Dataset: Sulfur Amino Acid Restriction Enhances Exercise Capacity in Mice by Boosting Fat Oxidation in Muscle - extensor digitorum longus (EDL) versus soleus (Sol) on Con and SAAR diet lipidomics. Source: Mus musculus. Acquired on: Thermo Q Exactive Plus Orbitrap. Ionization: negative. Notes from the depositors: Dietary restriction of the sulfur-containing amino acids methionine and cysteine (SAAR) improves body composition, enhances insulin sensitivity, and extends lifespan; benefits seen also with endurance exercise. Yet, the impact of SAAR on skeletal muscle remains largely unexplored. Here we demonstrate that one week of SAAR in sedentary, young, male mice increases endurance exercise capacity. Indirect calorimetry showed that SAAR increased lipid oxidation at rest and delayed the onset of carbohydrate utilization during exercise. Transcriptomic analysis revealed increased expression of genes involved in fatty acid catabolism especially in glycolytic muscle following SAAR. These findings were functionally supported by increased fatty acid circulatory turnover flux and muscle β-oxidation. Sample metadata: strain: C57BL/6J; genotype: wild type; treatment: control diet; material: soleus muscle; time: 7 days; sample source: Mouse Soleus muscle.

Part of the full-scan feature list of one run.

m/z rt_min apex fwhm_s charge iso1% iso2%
523.509 12.46 1.3e5 10 - - -
820.514 12.49 6.8e5 11 1 51 -
771.518 12.49 4.9e5 14 1 52 -
605.377 12.49 2.2e5 10 1 35 -
882.529 12.49 1.6e5 14 - - -
816.519 12.51 4.2e5 11 1 51 25
417.301 12.51 3.0e5 10 1 27 -
655.422 12.51 2.3e5 10 1 44 -
930.586 12.51 2.3e5 11 1 55 -
807.538 12.51 2.1e5 20 1 36 -
997.582 12.51 1.4e5 10 1 60 36
709.433 12.51 1.3e5 11 1 37 -
707.512 12.51 1.1e5 17 1 46 -
835.535 12.54 7.0e5 16 - - -
831.537 12.54 1.7e5 10 - - -
880.572 12.54 1.1e5 17 1 48 -
575.236 12.56 1.6e5 8 1 42 -
365.343 12.58 4.0e5 11 1 25 -
721.647 12.58 3.2e5 13 1 43 -
940.548 12.58 1.3e5 14 1 64 109
430.332 12.58 1.1e5 7 - - -
721.503 12.61 6.6e5 10 1 43 9
411.348 12.61 3.7e5 11 1 25 -
724.622 12.61 2.6e5 13 1 43 -
551.504 12.61 2.4e5 11 1 36 -
697.603 12.61 1.7e5 13 - - -
844.535 12.61 1.5e5 14 1 47 -
414.302 12.61 1.1e5 8 - - -
434.309 12.63 7.4e5 10 1 28 -
800.521 12.63 1.9e5 10 1 61 -
635.563 12.63 1.6e5 25 1 51 -
780.593 12.63 1.4e5 20 - - -
821.608 12.63 1.2e5 31 1 60 -
397.312 12.63 9.9e4 8 - - -
951.576 12.65 5.9e5 10 1 68 46
734.311 12.65 5.7e5 10 1 31 -
846.530 12.65 4.2e5 11 1 54 -
379.283 12.65 3.7e5 8 1 19 -
978.595 12.65 3.1e5 11 1 59 23
975.621 12.65 2.8e5 10 1 69 23
750.306 12.65 2.2e5 10 1 35 -
375.291 12.65 1.6e5 10 - - -
794.498 12.65 1.3e5 10 - - -
537.416 12.65 1.3e5 10 - - -
675.268 12.65 1.2e5 8 - - -
658.278 12.65 1.2e5 8 - - -
737.285 12.65 1.1e5 8 - - -
648.249 12.65 1.1e5 8 - - -
335.296 12.65 9.9e4 15 - - -
521.494 12.68 5.9e5 11 1 35 -
584.490 12.68 1.0e5 10 - - -
433.311 12.68 9.9e4 11 - - -
717.571 12.70 7.9e5 14 - - -
841.577 12.70 3.4e5 17 1 75 -
665.573 12.70 1.9e5 24 1 54 -
760.518 12.72 1.3e5 14 1 42 -
888.575 12.72 1.0e5 10 1 56 -
504.349 12.75 5.4e5 11 1 33 -
774.507 12.75 3.9e5 10 1 56 16
251.166 12.75 1.0e5 15 - - -
829.521 12.77 7.0e5 10 1 55 9
549.416 12.77 3.2e5 11 1 58 -
924.597 12.77 2.5e5 11 1 65 -
637.578 12.77 2.1e5 36 1 55 -
732.590 12.77 2.0e5 14 1 50 -
911.524 12.77 1.4e5 6 - - -
968.225 12.77 1.3e5 7 1 90 79
612.413 12.77 1.1e5 11 - - -
223.028 12.79 3.3e5 13 - - -
908.360 12.79 2.0e5 8 1 40 89
418.296 12.79 1.9e5 7 - - -
805.477 12.79 1.8e5 7 - - -
313.079 12.79 1.4e5 8 - - -
239.060 12.79 1.3e5 11 - - -
705.571 12.79 1.1e5 15 1 50 -
425.364 12.82 3.8e5 11 1 28 -
254.249 12.82 2.0e5 10 - - -
644.242 12.82 1.9e5 10 - - -
323.296 12.82 1.4e5 14 - - -
439.416 12.82 1.2e5 31 - - -
353.343 12.84 5.8e5 57 1 28 -
850.538 12.84 2.5e5 11 1 59 25
732.295 12.84 2.2e5 10 1 29 -
683.510 12.84 1.2e5 14 - - -
595.495 12.84 9.9e4 15 - - -
804.518 12.86 4.7e5 13 1 50 -
991.552 12.86 2.4e5 8 1 53 -
758.476 12.86 2.0e5 11 - - -
943.553 12.86 1.6e5 11 - - -
471.442 12.86 1.4e5 26 - - -
519.348 12.86 1.1e5 15 - - -
425.400 12.86 1.1e5 27 - - -
812.501 12.89 5.1e5 10 1 44 36
831.559 12.89 1.5e5 25 - - -
966.763 12.89 1.2e5 25 - - -
918.547 12.91 8.8e5 11 1 55 -
967.553 12.91 4.9e5 11 1 69 29
379.358 12.91 3.2e5 11 1 28 -
794.535 12.91 2.2e5 13 1 52 -
924.551 12.91 1.2e5 13 - - -
800.523 12.91 1.1e5 7 - - -
486.359 12.91 1.0e5 8 - - -
714.507 12.91 1.0e5 13 - - -
241.217 12.93 1.9e5 103 - - -
764.499 12.93 1.9e5 14 1 45 37
634.296 12.93 1.3e5 10 - - -
894.502 12.93 1.3e5 11 - - -
377.086 12.93 1.2e5 52 - - -
664.292 12.93 1.1e5 8 - - -
890.554 12.93 1.0e5 8 - - -
765.610 12.96 3.7e5 43 - - -
870.548 12.96 3.4e5 15 1 49 25
565.520 12.96 1.9e5 14 1 48 -
791.639 12.96 1.1e5 29 - - -
550.334 12.98 3.3e5 10 - - -
652.287 12.98 2.5e5 10 1 32 -
779.295 12.98 2.2e5 13 1 33 -
658.277 12.98 2.0e5 10 1 32 -
551.337 12.98 2.0e5 11 - - -
894.547 12.98 1.2e5 8 1 60 -
675.269 12.98 1.2e5 8 - - -
648.248 12.98 1.1e5 19 - - -
753.451 12.98 1.0e5 7 - - -
627.500 13.00 4.5e5 10 1 47 -
411.348 13.00 4.3e5 13 1 28 -
997.764 13.00 1.5e5 21 1 64 -
786.529 13.03 8.7e5 24 1 47 -
856.511 13.03 8.3e5 8 1 51 17
938.513 13.03 1.9e5 7 - - -
965.760 13.03 1.6e5 25 - - -
651.594 13.03 1.5e5 18 1 52 -
474.286 13.03 1.4e5 22 - - -
832.513 13.03 1.1e5 7 - - -
709.528 13.05 2.1e5 14 - - -
737.284 13.05 2.1e5 7 - - -
874.559 13.05 2.0e5 13 - - -
328.286 13.05 1.6e5 7 - - -
710.266 13.05 1.4e5 7 - - -
369.337 13.05 1.2e5 21 - - -
842.631 13.05 1.0e5 41 - - -
430.332 13.07 6.6e5 10 1 40 -
776.545 13.07 5.8e5 13 1 45 -
537.380 13.07 5.7e5 11 1 30 -
535.509 13.07 3.9e5 14 1 40 -
803.654 13.07 2.7e5 10 1 62 -
607.567 13.07 2.3e5 11 1 40 -
623.562 13.07 1.8e5 15 1 51 -
725.427 13.07 1.2e5 6 - - -
830.534 13.07 1.2e5 8 - - -
720.295 13.07 1.2e5 8 - - -
521.384 13.10 6.7e5 11 1 27 -
461.364 13.10 6.7e5 13 1 40 -
745.609 13.10 5.1e5 20 - - -
510.395 13.10 4.5e5 10 1 45 -
795.593 13.10 2.8e5 36 - - -
739.407 13.10 2.0e5 7 - - -
437.400 13.10 1.8e5 19 - - -
685.395 13.10 1.7e5 15 - - -
947.911 13.10 1.5e5 10 1 56 -
347.153 13.10 1.3e5 10 - - -
282.280 13.10 1.3e5 12 - - -
976.819 13.10 1.2e5 6 - - -
821.533 13.12 8.3e5 10 - - -
737.538 13.12 6.6e5 11 1 56 48
777.631 13.12 5.3e5 10 1 52 22
747.568 13.12 3.5e5 6 1 55 -
902.554 13.12 3.5e5 10 1 54 -
732.294 13.12 2.5e5 7 - - -
663.636 13.12 2.4e5 10 - - -
663.593 13.12 1.9e5 15 - - -
790.632 13.12 1.8e5 24 - - -
788.660 13.12 1.7e5 10 - - -
724.294 13.12 1.1e5 8 - - -
932.601 13.14 8.1e5 10 1 62 23
686.478 13.14 3.8e5 17 1 40 -
760.917 13.14 2.7e5 12 1 38 -
762.264 13.14 2.5e5 8 - - -
487.261 13.14 2.2e5 10 - - -
424.062 13.14 2.0e5 7 - - -
866.586 13.14 1.9e5 10 1 79 -
600.330 13.14 1.6e5 7 - - -
797.535 13.14 1.6e5 12 - - -
617.552 13.14 1.2e5 28 - - -
281.176 13.14 1.1e5 35 - - -
826.537 13.17 9.3e5 11 1 63 -
838.516 13.17 6.3e5 15 1 63 37
825.630 13.17 5.7e5 17 1 32 -
519.478 13.17 3.5e5 11 1 37 -
605.551 13.17 2.5e5 28 - - -
918.587 13.17 2.5e5 7 1 50 -
808.491 13.17 2.3e5 11 - - -
551.540 13.17 2.1e5 14 1 57 -
788.623 13.17 2.0e5 8 - - -
809.493 13.17 1.9e5 7 - - -
865.533 13.17 1.9e5 12 - - -
861.762 13.17 1.6e5 8 - - -
653.573 13.17 1.3e5 10 - - -
770.535 13.17 1.1e5 12 - - -
655.421 13.19 8.7e5 10 1 47 -
975.943 13.19 7.2e5 10 1 72 27
